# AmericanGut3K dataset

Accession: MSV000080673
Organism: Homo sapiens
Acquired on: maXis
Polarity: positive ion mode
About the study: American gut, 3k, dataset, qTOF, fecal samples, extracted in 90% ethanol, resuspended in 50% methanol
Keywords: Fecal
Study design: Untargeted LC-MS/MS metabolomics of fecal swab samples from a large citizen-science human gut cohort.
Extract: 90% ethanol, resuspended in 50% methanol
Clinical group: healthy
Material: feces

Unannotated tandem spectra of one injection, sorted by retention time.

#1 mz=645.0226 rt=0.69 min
pico m/z 602.0015, int. 45
pico m/z 567.8926, int. 50
pico m/z 525.8853, int. 57
pico m/z 519.9562, int. 68
pico m/z 503.8305, int. 39
pico m/z 499.7777, int. 52
pico m/z 450.3740, int. 52
pico m/z 435.9899, int. 75
pico m/z 362.9816, int. 50
pico m/z 353.7656, int. 45
pico m/z 330.9565, int. 64
pico m/z 254.9315, int. 52
pico m/z 170.8912, int. 100

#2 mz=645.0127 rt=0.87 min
pico m/z 645.0176, int. 100
pico m/z 641.9777, int. 61
pico m/z 602.0319, int. 58
pico m/z 600.7874, int. 72
pico m/z 587.7229, int. 47
pico m/z 570.5231, int. 58
pico m/z 543.2911, int. 64
pico m/z 486.8947, int. 50
pico m/z 449.9659, int. 61
pico m/z 425.2607, int. 58
pico m/z 416.3113, int. 67
pico m/z 410.8046, int. 53
pico m/z 337.8155, int. 69
pico m/z 318.8714, int. 56
pico m/z 178.9398, int. 92
pico m/z 148.9087, int. 47
pico m/z 83.0866, int. 67

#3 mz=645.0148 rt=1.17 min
pico m/z 645.0198, int. 100
pico m/z 641.5106, int. 36
pico m/z 607.7455, int. 26
pico m/z 603.0131, int. 27
pico m/z 602.0215, int. 27
pico m/z 600.9835, int. 23
pico m/z 587.8447, int. 25
pico m/z 467.7318, int. 32
pico m/z 463.4183, int. 38
pico m/z 408.8492, int. 56
pico m/z 315.9091, int. 27
pico m/z 250.9388, int. 27
pico m/z 119.0872, int. 37

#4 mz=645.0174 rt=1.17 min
pico m/z 641.4981, int. 63
pico m/z 628.7542, int. 50
pico m/z 581.8614, int. 42
pico m/z 579.3448, int. 68
pico m/z 568.3317, int. 63
pico m/z 560.1578, int. 63
pico m/z 546.7875, int. 53
pico m/z 535.2980, int. 58
pico m/z 529.0466, int. 100
pico m/z 514.8152, int. 45
pico m/z 514.1824, int. 82
pico m/z 513.0403, int. 42
pico m/z 432.7304, int. 71
pico m/z 380.7956, int. 53
pico m/z 362.7589, int. 68
pico m/z 335.9099, int. 68
pico m/z 330.0977, int. 79
pico m/z 328.9287, int. 58
pico m/z 305.0352, int. 66
pico m/z 285.1078, int. 58
pico m/z 83.0222, int. 76

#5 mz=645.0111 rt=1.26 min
pico m/z 605.1165, int. 64
pico m/z 584.7584, int. 79
pico m/z 559.3779, int. 88
pico m/z 545.3810, int. 70
pico m/z 522.3028, int. 73
pico m/z 463.0226, int. 73
pico m/z 449.3011, int. 61
pico m/z 405.7735, int. 88
pico m/z 387.8655, int. 100
pico m/z 375.2535, int. 70
pico m/z 354.7451, int. 48
pico m/z 345.8558, int. 61

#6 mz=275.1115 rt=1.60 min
pico m/z 275.1102, int. 100
pico m/z 270.9266, int. 4
pico m/z 256.9285, int. 5
pico m/z 250.9018, int. 5
pico m/z 239.9578, int. 5
pico m/z 231.8925, int. 6
pico m/z 231.0835, int. 6
pico m/z 217.1038, int. 10
pico m/z 216.9467, int. 6
pico m/z 205.8919, int. 8
pico m/z 180.9498, int. 4
pico m/z 168.8674, int. 5
pico m/z 140.9876, int. 5
pico m/z 95.0844, int. 5

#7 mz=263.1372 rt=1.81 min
pico m/z 261.1314, int. 100
pico m/z 256.8936, int. 12
pico m/z 245.8897, int. 7
pico m/z 240.9912, int. 5
pico m/z 232.8889, int. 7
pico m/z 215.0159, int. 10
pico m/z 199.0652, int. 6
pico m/z 147.0671, int. 6
pico m/z 142.0874, int. 7
pico m/z 123.1148, int. 9
pico m/z 85.0657, int. 5

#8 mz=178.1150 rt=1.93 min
pico m/z 148.9956, int. 37
pico m/z 119.0507, int. 100
pico m/z 112.9126, int. 22
pico m/z 102.9291, int. 25

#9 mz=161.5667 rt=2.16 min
pico m/z 154.1851, int. 11
pico m/z 148.0568, int. 59
pico m/z 147.0476, int. 15
pico m/z 145.0179, int. 11
pico m/z 139.9842, int. 11
pico m/z 139.0513, int. 100
pico m/z 124.9901, int. 15
pico m/z 120.9740, int. 19
pico m/z 115.8361, int. 29
pico m/z 115.0777, int. 16
pico m/z 113.0368, int. 19
pico m/z 104.9289, int. 20
pico m/z 74.9285, int. 13

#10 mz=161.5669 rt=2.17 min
pico m/z 151.9648, int. 13
pico m/z 148.0598, int. 31
pico m/z 145.0199, int. 33
pico m/z 141.0466, int. 17
pico m/z 139.9809, int. 36
pico m/z 139.0525, int. 87
pico m/z 126.0443, int. 100
pico m/z 125.0566, int. 16
pico m/z 124.9898, int. 23
pico m/z 117.0407, int. 36
pico m/z 99.9721, int. 14

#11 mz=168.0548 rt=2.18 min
pico m/z 168.0548, int. 100
pico m/z 155.0398, int. 8
pico m/z 150.0873, int. 3
pico m/z 148.0625, int. 5
pico m/z 147.0403, int. 5
pico m/z 146.0331, int. 3
pico m/z 143.9968, int. 3
pico m/z 142.9999, int. 3
pico m/z 139.0526, int. 19
pico m/z 133.0353, int. 5
pico m/z 126.0471, int. 15
pico m/z 125.9851, int. 11
pico m/z 124.9414, int. 3
pico m/z 117.0429, int. 5
pico m/z 114.9718, int. 3
pico m/z 84.9609, int. 36

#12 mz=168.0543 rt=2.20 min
pico m/z 168.0548, int. 100
pico m/z 155.9720, int. 4
pico m/z 155.0494, int. 7
pico m/z 152.0694, int. 3
pico m/z 148.0562, int. 6
pico m/z 146.9940, int. 3
pico m/z 146.0383, int. 5
pico m/z 142.9842, int. 6
pico m/z 139.9590, int. 3
pico m/z 139.0537, int. 28
pico m/z 135.0501, int. 3
pico m/z 126.9736, int. 4
pico m/z 126.0448, int. 16
pico m/z 117.1295, int. 8
pico m/z 117.0402, int. 5
pico m/z 113.0350, int. 11
pico m/z 104.0341, int. 3
pico m/z 98.9569, int. 4
pico m/z 84.9596, int. 12
pico m/z 79.0554, int. 7

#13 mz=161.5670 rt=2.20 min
pico m/z 148.0548, int. 40
pico m/z 139.0512, int. 100
pico m/z 134.0633, int. 24
pico m/z 124.9864, int. 28
pico m/z 117.0424, int. 43
pico m/z 106.9397, int. 25
pico m/z 104.9839, int. 23
pico m/z 100.9901, int. 25
pico m/z 84.9603, int. 21

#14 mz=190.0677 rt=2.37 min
pico m/z 190.0682, int. 100
pico m/z 181.0459, int. 5
pico m/z 178.9929, int. 5
pico m/z 177.0667, int. 8
pico m/z 163.0237, int. 5
pico m/z 161.0639, int. 40
pico m/z 148.0594, int. 7
pico m/z 145.0117, int. 7
pico m/z 144.9825, int. 8
pico m/z 139.0539, int. 7
pico m/z 132.9606, int. 13
pico m/z 126.0435, int. 18
pico m/z 121.9606, int. 5

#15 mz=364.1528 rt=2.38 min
pico m/z 306.1600, int. 18
pico m/z 305.1561, int. 100

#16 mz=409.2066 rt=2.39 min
pico m/z 409.2025, int. 100
pico m/z 407.1909, int. 8
pico m/z 392.1998, int. 6
pico m/z 391.1934, int. 34
pico m/z 367.2108, int. 7
pico m/z 365.1484, int. 17
pico m/z 361.8361, int. 6
pico m/z 359.2557, int. 7
pico m/z 353.0513, int. 6
pico m/z 350.1113, int. 7
pico m/z 349.1031, int. 12
pico m/z 333.1550, int. 6
pico m/z 328.7867, int. 6
pico m/z 321.1191, int. 8
pico m/z 278.9887, int. 8
pico m/z 275.8709, int. 7
pico m/z 269.0744, int. 8
pico m/z 215.9257, int. 7
pico m/z 211.9590, int. 5
pico m/z 176.9769, int. 5
pico m/z 87.0456, int. 6

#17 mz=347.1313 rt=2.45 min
pico m/z 347.1294, int. 100
pico m/z 345.2071, int. 5
pico m/z 317.1336, int. 10
pico m/z 307.0229, int. 7
pico m/z 288.8839, int. 6
pico m/z 286.8641, int. 5
pico m/z 265.9426, int. 5
pico m/z 248.9208, int. 11
pico m/z 246.0319, int. 7
pico m/z 233.0623, int. 8
pico m/z 211.9010, int. 7
pico m/z 204.8350, int. 11
pico m/z 197.0113, int. 8
pico m/z 83.0850, int. 8

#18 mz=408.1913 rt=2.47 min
pico m/z 408.1927, int. 100
pico m/z 367.1245, int. 4
pico m/z 363.1599, int. 24
pico m/z 361.9945, int. 4
pico m/z 360.0213, int. 4
pico m/z 357.2354, int. 4
pico m/z 352.7234, int. 4
pico m/z 348.8977, int. 4
pico m/z 337.2047, int. 3
pico m/z 331.1785, int. 7
pico m/z 327.9828, int. 3
pico m/z 327.1945, int. 5
pico m/z 305.1611, int. 8
pico m/z 261.1375, int. 4
pico m/z 238.9893, int. 4
pico m/z 235.0766, int. 4
pico m/z 233.0707, int. 3
pico m/z 213.9595, int. 5
pico m/z 200.9974, int. 6
pico m/z 163.0296, int. 10
pico m/z 150.0222, int. 4
pico m/z 109.1065, int. 6

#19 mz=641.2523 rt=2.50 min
pico m/z 372.2332, int. 14
pico m/z 371.2278, int. 100
pico m/z 271.0317, int. 11
pico m/z 177.1111, int. 12
pico m/z 156.0113, int. 14
pico m/z 133.0869, int. 27
pico m/z 89.0604, int. 17

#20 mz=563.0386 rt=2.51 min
pico m/z 481.2575, int. 5
pico m/z 295.0100, int. 13
pico m/z 294.0172, int. 21
pico m/z 293.0147, int. 100
pico m/z 271.0310, int. 7
pico m/z 156.0132, int. 6

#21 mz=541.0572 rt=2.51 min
pico m/z 273.0274, int. 6
pico m/z 272.0347, int. 14
pico m/z 271.0327, int. 100
pico m/z 157.0144, int. 9
pico m/z 156.0117, int. 41

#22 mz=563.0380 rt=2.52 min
pico m/z 560.2220, int. 4
pico m/z 487.1300, int. 4
pico m/z 481.2641, int. 20
pico m/z 311.0268, int. 7
pico m/z 295.0115, int. 15
pico m/z 294.0156, int. 19
pico m/z 293.0124, int. 100
pico m/z 271.0365, int. 6

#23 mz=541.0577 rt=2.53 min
pico m/z 524.2831, int. 7
pico m/z 520.9508, int. 5
pico m/z 505.0769, int. 5
pico m/z 494.8807, int. 8
pico m/z 459.2797, int. 10
pico m/z 393.3593, int. 6
pico m/z 377.0966, int. 5
pico m/z 273.0015, int. 5
pico m/z 272.0345, int. 15
pico m/z 271.0321, int. 100
pico m/z 270.9812, int. 6
pico m/z 270.0763, int. 6
pico m/z 269.1416, int. 6
pico m/z 261.2534, int. 5
pico m/z 257.0667, int. 5
pico m/z 197.0458, int. 5
pico m/z 191.0197, int. 5
pico m/z 157.0149, int. 6
pico m/z 156.0114, int. 55
pico m/z 140.0126, int. 7
pico m/z 116.0295, int. 9
pico m/z 108.0436, int. 4

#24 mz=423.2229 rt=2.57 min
pico m/z 423.2216, int. 31
pico m/z 421.1665, int. 100
pico m/z 391.1949, int. 11
pico m/z 363.1637, int. 10
pico m/z 248.0422, int. 7
pico m/z 247.0709, int. 6

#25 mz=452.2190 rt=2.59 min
pico m/z 452.2242, int. 100
pico m/z 450.2153, int. 7
pico m/z 435.2212, int. 4
pico m/z 416.8701, int. 5
pico m/z 409.1961, int. 6
pico m/z 408.1883, int. 5
pico m/z 407.1953, int. 28
pico m/z 389.8192, int. 5
pico m/z 388.8148, int. 4
pico m/z 382.0282, int. 6
pico m/z 363.1614, int. 4
pico m/z 354.1919, int. 4
pico m/z 350.1786, int. 4
pico m/z 349.1778, int. 16
pico m/z 330.8930, int. 5
pico m/z 320.9955, int. 4
pico m/z 267.9502, int. 4
pico m/z 261.8474, int. 5
pico m/z 206.9677, int. 4
pico m/z 184.2049, int. 5
pico m/z 181.0245, int. 5
pico m/z 161.0783, int. 4

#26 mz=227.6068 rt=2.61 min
pico m/z 226.0991, int. 4
pico m/z 218.0950, int. 5
pico m/z 207.0540, int. 38
pico m/z 206.0948, int. 8
pico m/z 205.0909, int. 100
pico m/z 189.0438, int. 37
pico m/z 183.0783, int. 65
pico m/z 174.0730, int. 5
pico m/z 163.0294, int. 25
pico m/z 162.0677, int. 7
pico m/z 161.0648, int. 53
pico m/z 160.0534, int. 4
pico m/z 145.0188, int. 21
pico m/z 139.0515, int. 13
pico m/z 126.0454, int. 7
pico m/z 100.9920, int. 6
pico m/z 89.0618, int. 9

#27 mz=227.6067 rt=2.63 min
pico m/z 226.0911, int. 10
pico m/z 207.0527, int. 29
pico m/z 206.8067, int. 9
pico m/z 205.0894, int. 100
pico m/z 193.0138, int. 10
pico m/z 189.0485, int. 9
pico m/z 186.9575, int. 9
pico m/z 183.0764, int. 53
pico m/z 182.0716, int. 10
pico m/z 181.0469, int. 12
pico m/z 179.0195, int. 9
pico m/z 163.0273, int. 43
pico m/z 161.0662, int. 62
pico m/z 152.0584, int. 20
pico m/z 145.9320, int. 16
pico m/z 145.0179, int. 21
pico m/z 143.0029, int. 9
pico m/z 139.0508, int. 10
pico m/z 139.0128, int. 9
pico m/z 119.9653, int. 9
pico m/z 112.0543, int. 13
pico m/z 93.0687, int. 8

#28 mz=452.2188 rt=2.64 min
pico m/z 452.2201, int. 100
pico m/z 394.2121, int. 12
pico m/z 393.2108, int. 67

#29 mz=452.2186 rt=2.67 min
pico m/z 452.2203, int. 100
pico m/z 450.4468, int. 4
pico m/z 437.3231, int. 3
pico m/z 434.0477, int. 2
pico m/z 394.2158, int. 11
pico m/z 393.2075, int. 33
pico m/z 393.1494, int. 3
pico m/z 361.0208, int. 5
pico m/z 358.0294, int. 4
pico m/z 353.8584, int. 4
pico m/z 349.8703, int. 2
pico m/z 332.8659, int. 7
pico m/z 318.8329, int. 3
pico m/z 315.1259, int. 3
pico m/z 312.8068, int. 3
pico m/z 306.9564, int. 3
pico m/z 294.9462, int. 3
pico m/z 274.1398, int. 3
pico m/z 267.0084, int. 4
pico m/z 265.3036, int. 3
pico m/z 203.0023, int. 3
pico m/z 87.0427, int. 4

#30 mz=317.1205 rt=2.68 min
pico m/z 317.1206, int. 100
pico m/z 312.0560, int. 8
pico m/z 300.1776, int. 11
pico m/z 298.9449, int. 7
pico m/z 277.0433, int. 5
pico m/z 268.9402, int. 5
pico m/z 255.2441, int. 8
pico m/z 241.1054, int. 4
pico m/z 234.8377, int. 6
pico m/z 215.0706, int. 7
pico m/z 213.0080, int. 5
pico m/z 168.9041, int. 5
pico m/z 159.0723, int. 8
pico m/z 95.0881, int. 7
pico m/z 86.0621, int. 8
